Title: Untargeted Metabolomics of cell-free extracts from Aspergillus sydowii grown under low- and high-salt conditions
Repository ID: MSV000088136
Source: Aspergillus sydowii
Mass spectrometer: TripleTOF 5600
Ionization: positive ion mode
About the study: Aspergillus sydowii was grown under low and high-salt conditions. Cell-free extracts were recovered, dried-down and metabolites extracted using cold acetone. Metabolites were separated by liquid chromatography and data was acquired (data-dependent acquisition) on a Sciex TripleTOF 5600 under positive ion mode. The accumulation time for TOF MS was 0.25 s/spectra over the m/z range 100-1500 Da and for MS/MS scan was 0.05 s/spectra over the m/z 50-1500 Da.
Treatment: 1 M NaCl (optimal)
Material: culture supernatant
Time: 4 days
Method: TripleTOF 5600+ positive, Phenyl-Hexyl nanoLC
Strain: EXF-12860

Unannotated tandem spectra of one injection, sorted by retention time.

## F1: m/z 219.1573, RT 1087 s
217.1413 999
203.1437 296
159.1169 177
163.0774 149
117.0724 98
91.0538 82
173.1078 64
71.0877 63
157.0974 61
173.0079 49

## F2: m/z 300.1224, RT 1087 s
300.1237 999
284.0500 341
240.1857 159
242.2096 136
283.1916 126
265.1859 107
282.2203 100
142.0610 83
202.1073 74
189.1230 67

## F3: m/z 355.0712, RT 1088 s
355.0690 999
266.9997 367
309.1633 204
196.1283 54
337.1688 53
73.0474 50
162.0932 42
281.1597 39
281.0718 39
337.2465 36

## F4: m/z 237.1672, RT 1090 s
219.1559 999
217.1383 739
149.0765 50
195.1062 42
189.1049 36
181.1266 34
163.1440 32
179.0176 31
137.0943 30
179.1144 27

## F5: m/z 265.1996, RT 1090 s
217.1420 999
219.1545 909
245.1683 220
247.1850 141
149.0791 67
247.2001 55
213.0970 43
187.1166 43
237.1691 42
201.1135 36

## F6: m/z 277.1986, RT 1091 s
217.1391 999
219.1571 470
117.0751 290
219.0510 88
241.1553 75
259.1602 68
231.1699 64
91.0557 57
75.0287 53
259.1752 50

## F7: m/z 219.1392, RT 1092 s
217.1418 999
203.1399 248
140.9994 190
201.1252 104
177.9944 91
149.0771 89
161.1323 75
135.0647 74
173.0128 72
163.1090 70

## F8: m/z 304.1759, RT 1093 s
113.0588 999
256.2625 756
111.1154 138
122.0799 69
269.1509 61
286.2758 42

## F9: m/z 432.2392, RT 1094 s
414.2979 999
387.1850 347
105.0685 207
339.2614 150
121.0637 105
414.0696 79
281.0956 78
339.2799 66
321.2610 65
267.1331 65

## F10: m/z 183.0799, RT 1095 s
183.0829 999
141.9583 371
155.0468 302
165.0911 220
127.0152 175
137.9641 144
97.9688 122
98.9833 107
105.0374 93
141.9342 91

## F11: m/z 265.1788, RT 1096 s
217.1409 999
219.1561 904
245.1730 242
247.1857 197
219.0463 196
91.0543 38
237.1610 29
119.0839 27
209.1136 26
247.1275 21

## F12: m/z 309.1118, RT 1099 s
161.0953 999
149.0571 541
161.0609 484
203.1067 452
221.1188 294
273.1862 236
291.1992 205
105.0344 188
221.1511 163
233.1564 122

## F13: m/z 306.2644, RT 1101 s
145.1220 999
289.2407 592
73.0672 374
253.2173 250
277.1811 150
169.1242 146
289.2283 134
217.1882 132
306.2668 128
260.0615 127

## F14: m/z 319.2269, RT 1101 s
163.0737 999
181.0876 950
301.2153 837
301.2337 698
283.2476 433
273.2285 425
301.1560 167
69.0745 160
273.1026 159
149.1342 118

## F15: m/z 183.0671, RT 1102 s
165.0516 999
137.0606 390
155.0480 363
141.9599 358
123.0439 273
127.0121 212
141.9392 150
105.0323 146
137.9624 128
97.9706 108

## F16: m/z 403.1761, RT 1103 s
119.0492 999
265.1090 606
283.1175 288
403.1774 155
185.0779 87
147.0757 83
129.0585 73
283.1061 65
152.1060 63
339.1845 63

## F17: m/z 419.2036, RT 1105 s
149.0244 999
317.1498 358
260.1472 325
373.2314 259

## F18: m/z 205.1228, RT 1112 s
187.1144 999
105.0344 955
205.1216 188
159.1194 95
187.1544 44
149.0243 42
187.0326 38
169.1009 29
77.0401 21

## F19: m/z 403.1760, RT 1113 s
119.0479 999
265.1098 749
367.2941 455
147.0662 261
283.1113 150
137.0619 130
403.1796 119
283.1364 112
349.2885 111
129.0509 110

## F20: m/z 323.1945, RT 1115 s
295.2031 999
249.1979 802
164.1092 357
192.1010 311
136.1100 279
305.2526 248
305.1960 230
277.1924 130
305.1737 128
139.1095 121

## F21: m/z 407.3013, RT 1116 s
157.1224 999
407.3073 943
99.0820 598
57.0354 490
389.2304 361
319.1194 295
215.1529 139
175.1294 125
117.0906 119
101.0960 119

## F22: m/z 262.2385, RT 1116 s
221.1548 999
219.1397 859
204.0099 390
217.1634 342
244.1357 186
227.2100 179
218.1425 176
158.9747 100
91.0520 95
239.1682 92

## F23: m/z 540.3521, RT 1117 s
540.3526 999
326.2365 371
216.1220 300
352.2466 48
538.6840 36
298.2093 27
202.1087 22
202.0956 17
184.1373 16
123.1227 14

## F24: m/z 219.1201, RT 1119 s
219.1231 999
191.0890 482
217.1399 220
217.1570 103
175.0979 55
175.0602 53
135.0624 48
149.0946 33
203.1373 31
173.0795 26

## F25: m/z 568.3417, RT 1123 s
216.1220 999
568.3437 833
242.1434 373
298.2096 191
216.1445 41

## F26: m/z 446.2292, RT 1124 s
342.0201 999
341.0182 273
430.0797 198
147.0652 158
60.0569 127
119.0838 103
430.1035 92
325.9946 79
133.0638 57
135.0807 52

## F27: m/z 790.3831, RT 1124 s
387.1802 999
105.0701 702
267.1232 367
121.0635 287
403.1632 189
404.1657 163
147.0668 155
404.1843 132
369.1823 105
129.0540 104

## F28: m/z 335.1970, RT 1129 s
289.1923 999
261.1989 151
176.1069 143
204.1008 126
317.1872 106
317.2122 55
307.2005 51
299.2314 48
148.1134 45
207.0653 42

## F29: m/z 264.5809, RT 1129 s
121.0655 999
206.1166 640
226.1326 502
229.1715 337
218.1540 329
192.9933 325
163.0894 285
246.9965 263
217.1434 246
216.0077 246

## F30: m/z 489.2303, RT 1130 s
105.0706 999
443.1129 444
441.1097 361
249.1192 308
443.0856 252
194.9849 177
119.0522 171
441.0810 166
369.0556 122
185.0832 108

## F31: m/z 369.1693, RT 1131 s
323.1799 999
105.0718 886
351.1984 313
277.2130 284
323.0858 257
249.1243 255
295.1802 234
351.2621 192
176.1078 188
210.0985 173

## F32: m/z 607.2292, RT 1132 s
207.0309 999
281.0512 753
221.0964 668
174.0294 646
441.1165 600
295.1158 491
321.0558 439
473.3309 355
272.2907 337
121.0628 314

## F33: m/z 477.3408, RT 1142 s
376.2595 999
431.1834 227
60.0463 210
102.0907 176
463.1668 151
102.1278 147
436.1650 67
431.1599 66
377.2661 60
441.8029 46

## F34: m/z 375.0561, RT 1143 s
359.0708 999
268.9987 371
271.0079 240
291.1880 223
281.1053 194
113.0574 161
270.0000 124
373.1553 117
331.1671 110
270.9885 100

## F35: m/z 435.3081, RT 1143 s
435.3091 999
376.2611 944
60.0578 276
377.2574 109
377.2835 47

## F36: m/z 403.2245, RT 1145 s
403.2220 999
302.1855 71
374.2428 49
357.1614 45
376.2451 36
303.1906 35
399.2403 32
357.2105 30
376.2597 23
376.2776 21

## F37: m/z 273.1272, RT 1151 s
273.1264 999
255.2152 40
203.1769 30
95.0848 22
179.1501 19
149.1292 17
189.1616 16
163.1515 15
191.1750 15
216.8728 13

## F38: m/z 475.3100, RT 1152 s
331.2256 999
387.1959 330
331.1284 259
123.1135 179
475.3036 174
376.2666 122
349.2393 110
429.1645 95
439.8130 88
457.2969 72

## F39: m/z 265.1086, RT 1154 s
217.1415 999
219.1562 810
245.1721 263
247.1874 180
219.0500 33
127.0891 33
91.0560 31
135.0642 23
237.1594 23
215.1399 23

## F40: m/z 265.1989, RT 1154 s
219.1567 999
217.1411 981
245.1715 303
247.1849 231
91.0553 45
237.1712 38
215.1208 30
127.0407 26
119.0882 23
135.0611 23

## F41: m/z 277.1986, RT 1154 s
217.1411 999
219.1549 743
117.0730 366
189.0013 125
149.0887 69
173.0101 45
91.0574 43
142.9439 41
93.0384 33
173.0921 30

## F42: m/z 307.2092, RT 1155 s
219.1569 999
217.1394 722
307.2070 537
265.1929 341
247.1825 175
245.1759 128
265.2240 64
157.0967 46
203.1100 40
91.0556 35

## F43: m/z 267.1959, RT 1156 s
267.1921 999
219.1382 482
221.1577 378
121.0640 193
249.1865 173
197.1172 101
247.1670 88
221.1888 83
219.1580 80
147.0602 77

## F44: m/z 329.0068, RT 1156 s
98.9835 999
252.9978 794
174.9887 718
176.9912 591
219.2198 296
174.9996 291
121.1069 195
237.2193 171
311.2545 157
185.1333 121

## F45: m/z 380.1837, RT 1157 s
380.1841 999
136.0517 531
286.1677 100
218.1280 45
124.1104 29
249.1644 26
162.0667 22
124.1155 19
286.1846 15
123.1202 15

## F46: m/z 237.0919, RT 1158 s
219.1563 999
217.1413 770
237.0912 148
191.0852 102
209.0959 90
91.0536 39
219.0814 36

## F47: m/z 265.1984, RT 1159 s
217.1401 999
219.1563 811
245.1714 264
247.1858 193
215.1264 39
187.0878 31
135.0612 24
159.1152 23
91.0543 21
213.1052 20

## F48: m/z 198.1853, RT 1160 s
198.1853 999
157.0271 129
129.0675 34
98.9734 32
129.0054 26
156.9648 22
175.0446 17
106.0368 17
156.9980 16
189.0817 15

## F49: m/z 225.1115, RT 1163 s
225.1100 999
147.0799 474
183.9721 129
209.0333 122
119.0841 65
81.0701 63
55.0193 61
155.0649 52
153.0997 47
207.0791 40

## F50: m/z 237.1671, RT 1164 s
219.1562 999
217.1398 919
219.0746 112
127.0980 65
237.1670 43
91.0545 38
149.0840 38
135.0595 36

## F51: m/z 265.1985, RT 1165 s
217.1401 999
219.1564 926
265.1965 291
245.1705 241
247.1860 139
219.1006 53
91.0563 39
237.1769 38
215.1221 29
119.0857 28

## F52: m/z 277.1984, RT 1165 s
217.1383 999
219.1571 707
117.0719 212
217.1669 110
221.1138 95
149.0896 91
75.0311 69
215.1265 63
93.0391 62
91.0558 61

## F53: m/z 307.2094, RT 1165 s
217.1420 999
307.2088 916
219.1564 848
265.1985 636
245.1708 359
247.1922 327
279.2447 81
91.0564 64
135.0645 45
117.0706 40

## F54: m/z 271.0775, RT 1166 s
271.0803 999
254.0782 188
229.2186 128
254.0641 90
253.2100 84
211.1448 66
225.1817 62
227.0795 52
253.1895 44
239.0460 43

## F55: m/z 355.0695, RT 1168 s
355.0706 999
266.9980 356
337.2501 57
281.0472 55
309.1312 39
73.0469 37
319.2383 21
256.2273 18
195.1436 16
272.8763 16

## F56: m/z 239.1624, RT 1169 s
239.1634 999
221.1592 245
221.0960 175
219.1430 157
193.0435 103
193.1018 56
123.0013 43
197.9292 43
165.0912 26
221.0353 25

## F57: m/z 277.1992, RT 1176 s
217.1380 999
219.1589 881
117.0730 319
59.0328 109
91.0546 92
235.1605 79
189.1301 71
143.0880 62
173.0094 51
149.0894 47

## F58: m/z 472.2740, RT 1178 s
472.2785 999
120.0581 281
202.1360 206
146.0713 53
470.7133 11
454.2428 11
159.0209 9
278.1654 8
215.0857 8
312.1772 7

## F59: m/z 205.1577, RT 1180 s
205.1570 999
187.1494 839
149.0219 299
161.1342 253
145.1003 118
107.0848 115
147.1206 104
158.9852 54
149.0629 46
131.0820 44

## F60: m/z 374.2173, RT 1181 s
358.0688 999
374.2184 653
269.9958 228
160.0968 199
268.9968 135
256.1513 133
288.1761 127
124.1110 81
268.0028 66
270.0123 66
